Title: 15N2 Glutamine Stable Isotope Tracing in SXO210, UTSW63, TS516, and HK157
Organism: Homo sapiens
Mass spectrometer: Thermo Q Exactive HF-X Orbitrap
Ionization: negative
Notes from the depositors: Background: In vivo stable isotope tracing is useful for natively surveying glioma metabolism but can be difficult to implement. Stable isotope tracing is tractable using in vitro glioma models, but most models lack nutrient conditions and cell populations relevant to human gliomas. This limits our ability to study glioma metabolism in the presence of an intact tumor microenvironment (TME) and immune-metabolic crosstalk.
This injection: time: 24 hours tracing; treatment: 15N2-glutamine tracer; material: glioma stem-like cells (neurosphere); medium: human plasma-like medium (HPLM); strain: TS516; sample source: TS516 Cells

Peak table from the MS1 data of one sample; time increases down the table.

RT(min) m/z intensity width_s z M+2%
7.58 155.059 1.4e5 10 - -
7.58 180.087 1.4e5 10 - -
7.58 118.047 1.3e5 6 - -
7.58 239.039 1.1e5 5 - -
7.58 186.017 1.0e5 5 - -
7.58 137.035 1.0e5 14 - -
7.58 89.037 7.4e4 11 - -
7.58 307.119 7.1e4 8 - -
7.58 321.909 6.3e4 11 - -
7.58 154.966 5.2e4 21 - -
7.58 136.943 4.3e4 13 - -
7.60 176.009 3.9e5 6 - -
7.60 178.006 1.6e5 5 - -
7.60 170.043 1.6e5 6 - -
7.60 110.072 1.5e5 11 - -
7.60 214.018 1.2e5 6 - -
7.60 181.036 9.7e4 6 - -
7.60 114.936 6.3e4 15 - -
7.60 184.028 6.1e4 5 - -
7.60 255.016 5.3e4 30 - -
7.62 252.038 3.5e5 5 - -
7.62 254.035 1.9e5 5 - -
7.62 136.991 8.7e4 42 - -
7.62 118.074 8.1e4 9 - -
7.64 263.882 1.1e5 5 - -
7.66 80.917 5.8e5 5 - -
7.66 78.919 4.4e5 5 - -
7.66 270.966 3.4e5 3 - -
7.66 284.774 3.1e5 6 - -
7.66 152.883 2.3e5 13 - -
7.66 268.969 2.2e5 5 - -
7.66 286.772 2.2e5 6 - -
7.66 150.886 2.0e5 11 - -
7.66 300.748 1.9e5 7 - -
7.66 168.836 1.6e5 13 - -
7.66 272.964 1.6e5 3 - -
7.66 268.801 1.4e5 6 - -
7.66 270.798 1.4e5 5 - -
7.66 282.777 1.2e5 7 - -
7.66 266.803 1.2e5 6 - -
7.66 301.025 1.2e5 5 - -
7.66 298.751 1.1e5 7 - -
7.66 166.860 1.0e5 6 - -
7.66 224.819 9.7e4 7 - -
7.66 226.816 9.4e4 15 - -
7.66 172.830 9.4e4 8 - -
7.66 134.047 9.2e4 14 - -
7.66 171.031 8.1e4 22 - -
7.66 216.970 8.0e4 14 - -
7.66 154.880 8.0e4 10 - -
7.66 140.071 7.9e4 5 - -
7.66 210.842 7.7e4 7 - -
7.66 316.722 7.5e4 6 - -
7.68 156.043 9.3e5 6 - -
7.68 319.006 7.9e5 10 - -
7.68 290.088 6.6e5 7 1 -
7.68 174.964 5.1e5 6 - -
7.68 80.965 5.0e5 6 - -
7.68 181.015 2.8e5 8 - -
7.68 326.064 2.4e5 6 - -
7.68 158.040 2.3e5 8 - -
7.68 166.039 2.3e5 5 - -
7.68 174.953 2.1e5 7 - -
7.68 228.013 2.1e5 7 - -
7.68 154.065 2.0e5 5 - -
7.68 226.016 1.8e5 7 - -
7.68 217.048 1.7e5 6 - -
7.68 302.746 1.6e5 6 - -
7.68 217.023 1.6e5 7 - -
7.68 417.066 1.5e5 5 - -
7.68 190.038 1.5e5 6 - -
7.68 176.056 1.3e5 5 - -
7.68 227.080 1.3e5 10 - -
7.68 168.857 1.3e5 8 - -
7.68 196.065 1.2e5 17 - -
7.68 217.088 1.1e5 11 - -
7.68 227.010 1.1e5 10 - -
7.68 329.030 9.6e4 8 - -
7.68 226.953 8.3e4 15 - -
7.68 228.813 7.6e4 5 - -
7.68 182.020 7.4e4 8 - -
7.68 112.897 7.3e4 8 - -
7.68 248.054 6.9e4 14 - -
7.68 241.029 6.6e4 8 - -
7.68 320.044 6.0e4 8 - -
7.68 192.036 5.8e4 8 - -
7.68 435.173 5.6e4 8 - -
7.69 96.922 9.8e5 9 - -
7.69 94.018 6.0e5 10 - -
7.69 330.061 3.5e5 9 - -
7.69 251.945 2.9e5 8 - -
7.69 260.917 2.8e5 8 - -
7.69 112.896 2.3e5 11 - -
7.69 224.040 2.3e5 14 - -
7.69 142.973 2.3e5 6 - -
7.69 343.994 2.2e5 9 - -
7.69 144.869 2.0e5 8 - -
7.69 196.074 1.8e5 9 - -
7.69 137.940 1.8e5 11 - -
7.69 301.931 1.7e5 7 - -
